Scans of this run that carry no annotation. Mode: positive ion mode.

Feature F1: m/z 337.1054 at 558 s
151.0220  6
171.1387  5
207.1492  4
221.1415  4
237.1464  4
320.1902  4
321.3245  4
328.2944  2
331.6913  2
333.9329  4
334.3807  1
335.1495  3
335.1809  8
335.2516  4
337.1056  100

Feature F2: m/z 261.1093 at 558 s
123.0819  10
158.8094  3
220.8721  12
243.8853  12
244.1373  12
261.1111  100

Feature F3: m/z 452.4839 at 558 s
134.8711  4
167.1013  18
178.9637  13
200.2016  41
223.1301  12
228.2099  14
228.2309  16
229.2309  16
251.1255  14
283.1525  20
283.1827  11
284.2964  12
313.2263  20
351.2186  11
369.3959  14
435.3323  8
446.7118  8
452.4815  100

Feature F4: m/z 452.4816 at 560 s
87.0452  14
166.9934  11
172.1643  14
200.2001  9
249.1573  10
282.1283  12
283.1595  7
285.8131  7
375.2524  13
450.3098  12
452.4823  100

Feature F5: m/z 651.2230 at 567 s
80.9513  16
100.0795  14
117.0920  17
125.0999  18
157.1215  26
166.1235  14
175.1318  33
177.0947  19
195.1067  13
219.1163  20
221.1077  14
337.0497  14
337.1030  100
338.1089  19
343.2236  13
469.3430  13
565.0503  19
632.3756  18
641.4261  23
644.7096  15
646.4705  23
646.7136  18

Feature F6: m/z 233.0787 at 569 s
126.0417  24
148.0454  11
190.8905  22
214.1920  7
233.0780  100

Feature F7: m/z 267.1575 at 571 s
90.9768  7
101.0682  15
136.0734  12
138.0528  8
156.0774  9
174.1023  8
227.1329  10
230.0113  7
233.0840  11
249.1023  12
249.1526  7
265.1208  10
267.1540  100

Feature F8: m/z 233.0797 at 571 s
75.8924  24
150.1073  28
169.9416  18
192.1501  17
198.1226  23
228.0763  5
233.0771  100

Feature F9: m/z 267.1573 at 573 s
121.0965  12
171.1093  9
249.1434  18
267.1555  100

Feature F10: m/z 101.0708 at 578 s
100.0696  20
101.0717  100

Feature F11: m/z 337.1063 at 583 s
111.1186  2
163.0708  4
180.8864  5
239.1617  2
321.2805  3
333.8081  2
335.1835  7
335.2140  3
337.1039  100

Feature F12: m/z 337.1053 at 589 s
221.1173  5
221.1973  4
237.7781  4
238.0945  4
267.1521  3
307.1579  3
319.1890  3
319.2993  4
320.2323  3
335.1801  3
335.2253  3
337.1047  100

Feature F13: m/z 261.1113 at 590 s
95.0719  16
190.9022  13
220.8628  8
220.9131  16
233.1060  4
261.1114  100

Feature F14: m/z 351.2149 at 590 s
127.0973  24
133.0821  32
180.9751  6
190.9022  24
209.0333  24
223.0940  11
232.1401  18
236.1656  11
237.1460  27
291.1564  24
305.1161  20
307.2557  19
335.2436  35
348.7293  16
349.1790  18
349.1941  16
349.2353  22
351.2105  100

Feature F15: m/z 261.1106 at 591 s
184.0934  24
209.1514  13
225.1243  9
261.1097  100

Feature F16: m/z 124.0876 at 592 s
107.0609  5
124.0871  100

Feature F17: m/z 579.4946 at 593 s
97.0668  19
110.0758  26
115.1133  20
117.0960  26
138.1281  31
145.0686  24
159.1406  18
173.1493  23
227.1518  19
239.1252  18
254.2877  18
264.1207  20
285.2638  21
307.2453  21
334.2127  19
365.1308  18
369.2652  24
412.9971  17
445.3274  20
503.3590  25
571.9186  18
579.4974  100

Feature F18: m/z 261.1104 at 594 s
90.9781  11
132.9788  10
139.0730  11
169.9163  15
178.1200  20
202.1209  10
245.1555  12
261.1103  100

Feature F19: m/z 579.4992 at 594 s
115.1073  22
154.0915  22
173.1541  22
186.9960  19
203.1925  21
222.0187  26
231.1986  22
243.1733  24
265.1015  22
267.0937  19
267.1563  37
268.1525  22
279.1053  22
296.1698  19
339.1604  20
365.1172  19
462.2962  21
531.3590  31
545.3641  22
558.1154  20
577.0308  27
579.4974  100

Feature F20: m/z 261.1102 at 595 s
207.0831  7
209.1343  12
209.9184  6
225.1095  4
227.1279  7
228.8991  9
259.2788  4
261.1104  100

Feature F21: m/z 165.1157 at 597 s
148.0835  74
150.0860  100

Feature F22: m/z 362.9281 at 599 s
139.9858  42
140.1437  43
197.8909  42
200.8631  35
209.8232  35
217.8576  30
222.7910  38
223.8803  38
240.8839  37
242.0475  48
254.8154  32
260.8172  23
266.9344  35
270.8335  57
280.8215  45
297.7589  25
301.9107  38
309.9008  100
320.8639  40
333.0126  22
341.3831  33
342.7975  57

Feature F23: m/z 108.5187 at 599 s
81.9528  15
87.0004  37
88.0045  27
88.0232  28
89.9506  15
90.9677  27
91.0272  27
92.9480  20
97.9951  17
98.0162  100
100.0202  28
100.9545  27
101.0085  25
106.0168  31
107.0177  35

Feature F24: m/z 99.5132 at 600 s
74.9422  34
78.9998  52
80.0013  63
88.0036  92
88.0277  100
90.9487  30
91.0133  59
96.0102  38
97.0080  37
97.9852  47
98.0109  51

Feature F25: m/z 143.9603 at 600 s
84.9594  38
84.9838  30
88.9467  22
102.9916  27
103.9518  25
118.9697  25
121.9683  100
124.0602  40
126.9897  24
133.9774  45
135.9740  21
138.9909  26
141.9838  13

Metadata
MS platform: maXis
This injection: run type: blank; method: reverse phase C18, positive ESI, Maxis Impact II
Title: Lululemon clothes study
